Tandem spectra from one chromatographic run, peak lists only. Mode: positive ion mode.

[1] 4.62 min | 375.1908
Product m/z    Abundance %
130.9758       10.7
148.9904       8.3
154.9937       3.8
167.0037       4.5
179.0329       10.6
195.0650       3.1
211.0617       20.7
223.0354       3.3
287.0972       5.1
302.1220       4.8
319.1252       11.5
343.1643       61.5
344.1667       13.9
345.1661       4.9
358.1883       100.0
359.1914       17.4
360.1931       4.6
375.1907       80.9

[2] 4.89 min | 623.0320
Product m/z    Abundance %
125.9663       4.7
245.9215       3.3
267.9276       3.4
269.9234       6.0
274.9187       3.5
287.9349       5.3
289.9318       9.4
290.9142       4.1
291.9264       4.2
292.9103       3.4
309.9400       3.3
311.9363       4.6
329.9489       5.5
331.9432       13.8
333.9402       4.5
351.9507       10.0
352.9360       3.2
353.9469       4.4
354.9330       3.2
373.9553       6.0
391.9672       4.2
393.9640       26.1
395.9599       4.0
413.9707       15.7
415.9660       16.9
455.9822       22.0
457.9778       5.1
475.9899       22.8
477.9854       40.2
478.9824       3.5
540.0035       100.0
541.0051       9.7
558.0151       34.3
559.0171       3.4
623.0319       83.7

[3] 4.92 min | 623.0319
Product m/z    Abundance %
125.9657       4.2
269.9231       5.6
287.9363       4.7
289.9318       7.2
290.9145       4.5
291.9267       4.4
311.9353       3.9
329.9472       4.4
331.9439       14.0
333.9406       4.4
351.9510       10.8
353.9461       5.2
373.9582       5.2
391.9684       3.5
393.9640       23.9
395.9587       4.8
411.9749       3.6
413.9700       17.4
415.9669       14.7
455.9833       20.0
457.9788       7.5
475.9897       22.3
477.9860       37.0
478.9836       4.3
540.0042       100.0
541.0071       10.6
558.0151       34.5
623.0313       87.1

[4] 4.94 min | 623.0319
Product m/z    Abundance %
125.9665       4.5
247.9188       3.2
269.9246       5.4
274.9197       3.3
287.9358       4.7
289.9307       8.2
290.9164       5.7
291.9272       5.6
309.9410       4.1
311.9358       3.6
329.9484       4.1
331.9445       15.9
333.9387       4.8
349.9545       3.7
351.9509       9.3
352.9373       4.1
353.9471       4.3
373.9591       3.9
391.9655       3.3
393.9637       25.8
395.9602       5.7
413.9711       16.3
415.9659       13.2
455.9835       20.6
457.9792       6.9
475.9889       24.5
477.9854       39.6
478.9865       4.3
540.0038       100.0
541.0076       9.6
558.0152       33.6
559.0192       3.4
623.0318       90.2

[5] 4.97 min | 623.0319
Product m/z    Abundance %
125.9661       4.7
269.9241       5.8
287.9347       5.6
289.9316       8.0
290.9142       4.4
291.9263       4.8
311.9356       5.1
329.9478       4.6
331.9445       14.9
333.9406       4.2
349.9569       3.7
351.9509       10.6
353.9470       5.0
371.9620       3.5
373.9554       4.6
393.9640       23.2
395.9606       4.3
413.9706       16.0
415.9656       13.8
455.9832       21.7
457.9784       6.6
475.9898       23.1
477.9852       37.4
478.9822       3.6
540.0042       100.0
541.0061       9.0
558.0150       32.2
559.0184       3.6
623.0317       88.7

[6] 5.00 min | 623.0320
Product m/z    Abundance %
125.9658       4.4
245.9218       3.4
247.9169       3.4
269.9235       5.6
274.9195       3.8
287.9359       4.4
289.9313       9.0
290.9150       6.3
291.9267       5.6
309.9407       4.2
311.9361       4.6
329.9479       5.8
331.9441       14.0
333.9396       4.7
349.9549       3.8
351.9512       10.9
352.9356       4.0
353.9468       6.2
373.9560       4.1
391.9671       3.9
393.9636       28.9
395.9602       5.0
413.9702       18.7
415.9667       14.8
455.9824       21.0
457.9769       7.5
475.9896       23.8
477.9846       40.4
478.9842       4.1
540.0037       100.0
541.0052       10.3
558.0148       33.8
623.0311       83.7

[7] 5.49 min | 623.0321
Product m/z    Abundance %
125.9663       4.9
245.9223       4.5
269.9230       5.6
287.9366       5.2
289.9315       8.9
290.9142       4.7
291.9271       6.4
309.9407       4.6
311.9373       5.0
329.9468       5.1
331.9439       15.3
333.9378       5.7
349.9564       3.8
351.9507       11.1
352.9347       3.5
353.9462       5.6
371.9590       3.4
373.9576       5.9
393.9641       27.1
395.9594       4.7
413.9702       16.7
415.9665       15.6
455.9821       23.1
457.9776       6.4
475.9902       24.9
477.9853       40.1
478.9828       3.4
540.0037       100.0
541.0052       10.0
558.0138       31.3
559.0170       3.3
623.0317       92.6

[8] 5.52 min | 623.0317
Product m/z    Abundance %
125.9659       5.3
245.9216       3.6
269.9241       4.9
274.9191       4.0
287.9347       4.6
289.9312       8.2
290.9158       5.5
291.9256       4.2
309.9416       4.1
311.9379       4.2
329.9483       4.3
331.9437       16.7
333.9406       5.3
351.9514       10.2
352.9395       3.4
353.9474       4.9
373.9554       5.3
393.9648       27.0
395.9587       5.6
411.9737       3.2
413.9716       16.4
415.9668       13.5
455.9834       22.2
457.9812       7.1
475.9895       22.8
477.9854       37.3
478.9848       3.8
540.0040       100.0
541.0052       9.0
558.0151       34.3
559.0196       3.5
623.0312       85.5

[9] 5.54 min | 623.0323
Product m/z    Abundance %
125.9660       5.6
269.9238       6.1
287.9342       5.5
289.9323       7.4
290.9154       4.9
291.9261       3.5
309.9417       3.5
311.9369       4.1
329.9493       5.0
331.9445       13.8
333.9403       4.2
351.9514       8.8
353.9464       3.5
371.9574       3.4
373.9560       4.9
391.9678       3.6
393.9630       24.2
395.9605       3.7
413.9704       17.3
415.9666       13.5
455.9820       21.6
457.9787       5.8
475.9900       22.5
477.9849       38.7
478.9857       3.7
540.0041       100.0
541.0068       9.7
558.0157       31.7
623.0311       91.8

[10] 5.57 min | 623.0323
Product m/z    Abundance %
125.9660       4.5
269.9238       6.7
287.9351       4.6
289.9315       8.0
290.9157       6.0
291.9268       4.9
309.9402       4.1
311.9383       4.9
329.9477       5.6
331.9442       17.0
333.9392       4.3
349.9557       3.7
351.9518       11.4
353.9468       4.7
373.9560       4.8
391.9683       3.9
393.9640       27.2
395.9585       4.7
413.9707       16.9
415.9669       15.9
455.9829       21.8
457.9799       6.3
475.9904       25.0
477.9856       40.2
478.9821       3.5
540.0040       100.0
541.0062       10.8
558.0157       35.7
623.0318       87.5

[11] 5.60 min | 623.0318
Product m/z    Abundance %
125.9661       4.3
269.9247       5.9
274.9202       3.8
287.9352       5.1
289.9314       9.3
290.9142       6.1
291.9263       5.5
309.9401       3.4
311.9367       5.0
329.9492       5.0
331.9437       13.8
333.9406       4.1
349.9572       3.6
351.9524       9.7
352.9359       3.3
353.9466       4.1
373.9558       5.6
391.9687       3.4
393.9635       24.1
395.9606       4.6
413.9698       15.8
415.9669       13.3
455.9828       22.8
457.9799       6.8
475.9896       23.9
477.9864       41.2
478.9843       4.3
540.0042       100.0
541.0070       8.0
558.0147       34.5
559.0195       3.6
623.0319       92.0

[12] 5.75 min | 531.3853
Product m/z    Abundance %
251.0340       9.4
307.0980       22.5
363.1646       29.2
364.1662       6.0
419.2306       4.3
531.3849       100.0

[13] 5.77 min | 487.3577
Product m/z    Abundance %
307.0999       4.7
485.1072       17.6
487.3571       100.0

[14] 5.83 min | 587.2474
Product m/z    Abundance %
455.9783       4.7
519.2574       100.0
520.2609       35.5
521.2644       8.0
558.0151       11.5

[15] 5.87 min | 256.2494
Product m/z    Abundance %
74.0265        6.8
88.0444        19.4
95.0568        6.5
102.0644       13.3
116.0800       10.3
130.0990       4.1
200.1811       4.9
256.2492       100.0

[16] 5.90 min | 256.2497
Product m/z    Abundance %
69.0358        3.6
88.0456        9.6
100.0454       2.8
102.0623       11.8
116.0794       3.4
172.1491       3.9
256.2493       100.0

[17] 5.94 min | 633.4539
Product m/z    Abundance %
181.0623       6.0
304.2508       5.8
353.2575       16.1
633.4540       100.0

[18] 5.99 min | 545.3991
Product m/z    Abundance %
128.9266       5.8
545.4007       100.0

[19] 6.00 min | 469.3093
Product m/z    Abundance %
467.2657       3.6
469.3110       100.0

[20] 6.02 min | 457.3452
Product m/z    Abundance %
104.9658       10.8
172.9600       4.4
457.3463       100.0

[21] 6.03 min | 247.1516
Product m/z    Abundance %
83.0293        4.8
107.0317       11.5
120.0550       11.5
124.0613       100.0
125.0635       4.3
148.0641       30.8
154.0526       6.8
165.0928       8.3

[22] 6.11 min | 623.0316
Product m/z    Abundance %
125.9656       4.2
204.9566       3.4
245.9225       3.7
269.9234       5.6
274.9192       3.9
287.9366       4.7
289.9310       8.4
290.9147       5.0
291.9282       5.1
311.9367       3.7
329.9478       5.3
331.9444       12.7
333.9385       5.6
349.9535       3.1
351.9519       9.0
352.9373       3.3
353.9456       4.6
371.9603       3.2
373.9572       6.2
393.9633       24.9
395.9610       5.0
413.9704       16.0
415.9647       11.9
455.9841       20.0
457.9776       7.1
475.9907       23.6
477.9849       38.5
478.9824       4.2
540.0036       100.0
541.0062       9.5
558.0150       31.7
559.0195       3.4
623.0316       81.4

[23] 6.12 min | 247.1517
Product m/z    Abundance %
107.0314       5.2
120.0546       9.1
124.0615       100.0
148.0640       21.5
154.0528       11.0
165.0939       5.3

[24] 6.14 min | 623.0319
Product m/z    Abundance %
125.9664       3.7
248.9650       4.4
269.9232       5.5
274.9192       4.5
287.9344       4.8
289.9313       9.6
290.9146       4.8
291.9270       5.4
309.9413       3.7
311.9373       4.5
329.9467       3.7
331.9445       13.8
333.9395       5.4
349.9569       3.9
351.9507       10.2
352.9342       4.4
353.9456       6.9
373.9558       5.7
391.9671       4.4
393.9641       29.3
395.9597       4.4
413.9713       15.3
415.9672       13.9
455.9821       23.9
457.9774       6.2
475.9903       24.5
477.9854       38.7
478.9849       6.2
540.0038       100.0
541.0060       10.8
558.0150       39.9
559.0148       3.9
623.0318       89.6

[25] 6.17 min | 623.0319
Product m/z    Abundance %
125.9667       4.4
247.9170       3.6
269.9227       5.0
274.9180       4.3
287.9365       5.5
289.9312       8.4
290.9157       5.5
291.9262       4.4
309.9420       5.4
311.9369       4.0
329.9479       5.5
331.9434       12.6
333.9404       4.3
351.9517       9.9
353.9476       3.6
371.9599       3.5
373.9577       4.0
391.9675       3.8
393.9641       27.6
395.9601       4.5
411.9762       3.5
413.9689       17.2
415.9667       13.4
455.9813       19.9
457.9781       6.7
475.9905       22.0
477.9853       37.5
478.9821       3.4
540.0039       100.0
541.0061       11.3
558.0142       31.6
559.0191       3.4
623.0317       92.6

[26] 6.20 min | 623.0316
Product m/z    Abundance %
125.9656       5.0
267.9272       3.7
269.9248       6.4
274.9186       3.8
287.9348       6.6
289.9291       8.1
290.9168       4.7
291.9270       4.9
292.9086       3.6
309.9418       4.0
311.9373       4.2
329.9485       4.8
331.9439       13.8
333.9396       5.3
351.9503       9.8
352.9377       3.3
353.9475       4.7
373.9564       5.1
391.9682       3.5
393.9634       26.3
395.9600       4.6
413.9727       15.6
415.9669       15.6
455.9834       25.3
457.9794       6.1
475.9897       24.8
477.9856       42.4
478.9784       3.6
540.0045       100.0
541.0068       10.6
558.0162       38.4
559.0156       4.0
623.0319       88.7

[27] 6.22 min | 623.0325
Product m/z    Abundance %
125.9658       3.8
245.9229       3.6
269.9239       5.0
287.9353       5.6
289.9318       7.9
290.9152       5.3
291.9284       4.2
309.9411       3.6
311.9383       3.9
329.9506       4.0
331.9437       15.0
333.9388       3.8
351.9532       8.8
352.9335       4.0
353.9467       5.4
373.9552       4.0
393.9637       25.1
395.9574       4.5
413.9713       15.6
415.9671       12.6
455.9821       21.4
457.9760       5.6
475.9898       24.2
476.9861       3.4
477.9853       39.8
478.9861       4.8
540.0047       100.0
541.0084       8.7
558.0154       33.5
623.0323       93.0

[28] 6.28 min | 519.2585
Product m/z    Abundance %
172.9576       3.2
224.8643       3.3
517.3779       5.7
519.2584       100.0

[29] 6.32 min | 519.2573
Product m/z    Abundance %
172.9587       4.0
517.3564       3.0
517.3968       2.9
519.2564       100.0

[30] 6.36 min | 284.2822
Product m/z    Abundance %
83.0544        8.1
88.0457        14.6
102.0634       10.7
111.0523       5.7
144.1125       5.2
284.2823       100.0

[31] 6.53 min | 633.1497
Product m/z    Abundance %
184.8690       4.5
186.9747       4.9
214.9500       8.8
344.7716       4.8
633.1524       100.0

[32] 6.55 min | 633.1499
Product m/z    Abundance %
167.0355       2.8
184.8727       3.7
299.0503       2.9
357.0595       6.1
631.4852       2.4
633.1491       100.0

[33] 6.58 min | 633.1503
Product m/z    Abundance %
128.9298       2.6
200.9357       2.9
214.9498       3.2
228.9705       3.5
285.0029       2.9
329.2334       25.7
355.0602       3.1
357.0635       2.8
519.2594       3.1
631.4714       2.5
633.1499       100.0

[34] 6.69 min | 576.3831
Product m/z    Abundance %
184.8723       1.9
214.9468       2.3
519.2620       3.7
520.2530       1.8
573.4573       2.5
574.3935       2.0
574.4324       1.8
576.3823       100.0

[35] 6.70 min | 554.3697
Product m/z    Abundance %
80.9204        1.9
104.9635       1.9
172.9606       2.3
184.8678       3.9
200.9334       2.1
214.9518       4.8
242.8308       1.7
551.2803       2.9
551.6337       20.6
552.3493       1.6
552.6274       4.5
554.3683       100.0

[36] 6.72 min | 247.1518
Product m/z    Abundance %
107.0319       10.4
120.0547       4.8
124.0611       100.0
148.0634       26.7
154.0496       3.8
165.0920       6.2
189.0934       4.6

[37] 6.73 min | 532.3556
Product m/z    Abundance %
104.9636       1.8
184.8681       6.9
200.9320       1.9
242.8302       1.6
252.8675       1.9
282.2640       2.4
307.0991       1.6
346.7749       1.6
495.2981       5.2
529.4095       2.4
532.3557       100.0

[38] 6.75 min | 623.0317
Product m/z    Abundance %
245.9222       4.5
267.9286       4.7
269.9226       4.7
287.9370       4.7
289.9307       9.0
290.9161       6.3
291.9283       5.3
309.9412       4.1
329.9496       5.4
331.9430       10.8
333.9391       4.0
349.9558       4.7
351.9511       10.9
353.9477       3.6
371.9596       4.1
373.9596       4.2
391.9670       4.6
393.9630       23.2
395.9588       5.1
413.9693       14.0
414.9601       3.6
415.9666       15.2
455.9821       21.0
457.9776       7.5
475.9890       26.7
477.9849       40.3
478.9834       4.7
540.0037       100.0
541.0052       9.5
558.0148       36.7
623.0312       93.1

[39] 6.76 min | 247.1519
Product m/z    Abundance %
83.0298        5.6
107.0320       10.6
120.0534       5.3
124.0608       100.0
125.0643       9.1
148.0639       23.4
165.0923       5.8

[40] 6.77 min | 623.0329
Product m/z    Abundance %
125.9666       3.8
245.9219       3.8
267.9290       3.5
287.9344       4.8
289.9308       6.6
290.9151       4.8
291.9269       5.4
309.9417       4.4
311.9361       3.5
329.9458       4.7
331.9449       11.1
333.9404       4.2
349.9539       4.3
351.9508       10.0
353.9472       5.0
373.9565       3.9
393.9640       25.4
395.9589       3.9
413.9724       16.9
415.9680       15.6
455.9825       18.9
457.9768       5.8
475.9898       21.6
477.9850       37.4
478.9813       3.3
540.0039       100.0
541.0038       8.3
558.0157       32.7
559.0178       3.2
623.0315       85.6

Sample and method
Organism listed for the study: Skin microbe isolates
Acquired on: impact HD
Sample: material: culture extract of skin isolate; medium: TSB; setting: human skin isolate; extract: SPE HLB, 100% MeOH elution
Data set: Human Skin Microbiome Isolates
